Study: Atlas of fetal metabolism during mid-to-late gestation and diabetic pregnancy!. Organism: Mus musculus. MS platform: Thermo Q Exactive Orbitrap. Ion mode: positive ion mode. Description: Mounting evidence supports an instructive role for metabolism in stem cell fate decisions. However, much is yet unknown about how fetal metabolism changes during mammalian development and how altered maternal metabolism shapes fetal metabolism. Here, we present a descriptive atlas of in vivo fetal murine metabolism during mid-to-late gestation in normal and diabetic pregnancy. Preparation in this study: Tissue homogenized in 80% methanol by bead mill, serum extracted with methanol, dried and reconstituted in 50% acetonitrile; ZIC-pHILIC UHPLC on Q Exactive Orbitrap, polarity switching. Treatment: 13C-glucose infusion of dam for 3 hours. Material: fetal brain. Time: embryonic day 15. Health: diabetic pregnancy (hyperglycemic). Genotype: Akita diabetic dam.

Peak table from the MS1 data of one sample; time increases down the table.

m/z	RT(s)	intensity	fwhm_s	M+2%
182.016	365	6.3e4	25	-
306.080	365	4.4e4	12	-
416.026	365	2.9e4	25	-
188.035	368	1.8e5	19	-
158.092	368	1.5e5	25	-
261.143	368	6.1e4	16	-
162.157	371	9.0e4	18	-
162.069	371	8.3e4	28	-
369.211	371	7.0e4	25	-
364.116	371	6.5e4	21	-
154.044	371	4.2e4	112	-
106.086	371	3.9e4	66	-
100.112	371	3.6e4	25	-
212.102	374	1.9e5	22	-
170.096	374	1.2e5	71	-
160.105	374	1.0e5	22	-
144.065	374	5.5e4	56	-
146.980	374	4.3e4	28	-
163.059	377	2.4e5	22	-
203.139	377	2.1e5	25	-
213.063	377	9.6e4	19	-
247.128	377	5.3e4	25	-
85.028	377	5.3e4	15	-
102.091	377	5.3e4	22	-
103.039	377	4.5e4	12	-
161.130	380	1.8e5	22	-
596.214	380	1.5e5	22	-
362.120	380	6.2e4	12	-
139.017	380	5.9e4	135	-
407.109	380	5.8e4	19	-
85.027	380	4.3e4	22	-
269.039	383	1.7e5	19	-
162.077	383	1.3e5	50	-
212.082	383	8.9e4	38	-
144.101	383	7.8e4	22	-
183.043	383	7.5e4	22	-
230.042	383	7.0e4	12	-
161.940	383	6.9e4	15	-
123.040	383	6.2e4	141	-
136.021	383	4.7e4	47	-
262.128	386	9.7e4	16	-
175.132	386	5.1e4	12	-
420.317	386	4.8e4	41	-
279.118	386	4.5e4	19	-
259.092	389	1.9e5	19	-
162.080	389	7.4e4	19	-
145.049	389	5.2e4	19	-
136.061	389	4.1e4	47	-
383.216	389	3.8e4	50	-
234.133	389	3.5e4	35	-
334.139	389	3.4e4	13	-
218.102	389	3.2e4	16	-
220.081	389	3.1e4	16	-
101.071	389	2.8e4	41	-
202.071	392	1.9e5	19	-
192.050	392	1.9e5	25	-
344.088	392	1.5e5	22	-
225.071	392	1.1e5	28	-
256.165	392	1.0e5	53	-
342.201	392	9.0e4	22	-
104.043	392	7.3e4	22	-
330.129	392	6.1e4	16	-
254.069	392	5.5e4	25	-
168.076	392	5.4e4	16	-
219.026	392	5.1e4	32	-
240.142	392	5.1e4	38	-
104.083	392	5.0e4	22	-
210.060	392	4.9e4	19	-
190.082	392	4.5e4	19	-
104.060	392	4.5e4	25	-
170.117	392	3.8e4	16	-
156.102	392	3.8e4	16	-
171.089	392	3.3e4	25	-
380.190	392	3.3e4	41	-
276.155	392	3.0e4	13	-
246.133	392	2.9e4	29	-
192.086	392	2.9e4	19	-
220.063	392	2.8e4	22	-
208.045	392	2.7e4	16	-
264.107	392	2.6e4	16	-
401.246	392	2.6e4	22	-
170.033	392	2.3e4	25	-
241.129	396	1.9e5	22	-
212.179	396	1.3e5	19	-
440.204	396	1.1e5	50	-
332.074	396	1.0e5	22	-
248.112	396	8.2e4	19	-
286.148	396	5.0e4	16	-
164.066	396	4.6e4	75	-
228.122	396	3.6e4	35	-
487.212	396	3.4e4	19	-
204.077	396	3.3e4	22	-
360.139	396	3.0e4	25	-
192.065	396	2.2e4	19	-
118.100	396	1.6e4	13	-
204.097	399	2.2e5	22	-
212.086	399	1.6e5	32	-
212.059	399	1.5e5	35	-
574.093	399	9.4e4	22	-
277.099	399	9.1e4	19	-
